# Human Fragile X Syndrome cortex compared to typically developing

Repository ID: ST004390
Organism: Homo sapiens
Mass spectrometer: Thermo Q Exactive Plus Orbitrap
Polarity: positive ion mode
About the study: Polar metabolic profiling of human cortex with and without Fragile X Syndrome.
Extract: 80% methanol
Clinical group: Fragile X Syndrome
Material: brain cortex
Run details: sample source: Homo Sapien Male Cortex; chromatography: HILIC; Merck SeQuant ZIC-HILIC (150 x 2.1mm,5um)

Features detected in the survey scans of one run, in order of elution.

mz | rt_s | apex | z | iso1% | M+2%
332.218 | 125 | 2.2e5 | - | - | -
197.044 | 125 | 2.2e5 | - | - | -
148.043 | 125 | 2.2e5 | - | - | -
151.039 | 125 | 2.2e5 | - | - | -
454.155 | 125 | 2.1e5 | - | - | -
738.624 | 125 | 2.0e5 | - | - | -
230.121 | 125 | 2.0e5 | - | - | -
86.006 | 125 | 1.9e5 | - | - | -
230.158 | 125 | 1.9e5 | - | - | -
302.207 | 125 | 1.8e5 | - | - | -
365.232 | 125 | 1.7e5 | - | - | -
288.191 | 125 | 1.7e5 | - | - | -
328.223 | 125 | 1.6e5 | - | - | -
207.101 | 125 | 1.5e5 | - | - | -
318.181 | 125 | 1.5e5 | - | - | -
227.128 | 125 | 1.4e5 | - | - | -
95.050 | 125 | 1.4e5 | - | - | -
918.687 | 125 | 1.4e5 | - | - | -
257.149 | 125 | 1.4e5 | - | - | -
304.158 | 125 | 1.3e5 | - | - | -
328.121 | 125 | 1.3e5 | - | - | -
167.034 | 125 | 1.3e5 | - | - | -
126.055 | 125 | 1.3e5 | - | - | -
192.159 | 125 | 1.3e5 | - | - | -
179.049 | 125 | 1.2e5 | - | - | -
213.160 | 125 | 1.2e5 | - | - | -
184.060 | 125 | 1.1e5 | - | - | -
368.143 | 125 | 1.1e5 | - | - | -
324.120 | 125 | 1.1e5 | - | - | -
399.260 | 125 | 1.1e5 | - | - | -
321.019 | 125 | 9.9e4 | - | - | -
329.150 | 125 | 8.5e4 | - | - | -
103.055 | 125 | 8.1e4 | - | - | -
730.572 | 125 | 6.9e4 | - | - | -
249.127 | 126 | 6.1e5 | - | - | -
434.195 | 126 | 4.2e5 | - | - | -
126.091 | 126 | 4.2e5 | - | - | -
314.181 | 126 | 3.1e5 | - | - | -
297.154 | 126 | 2.1e5 | - | - | -
361.125 | 126 | 2.0e5 | - | - | -
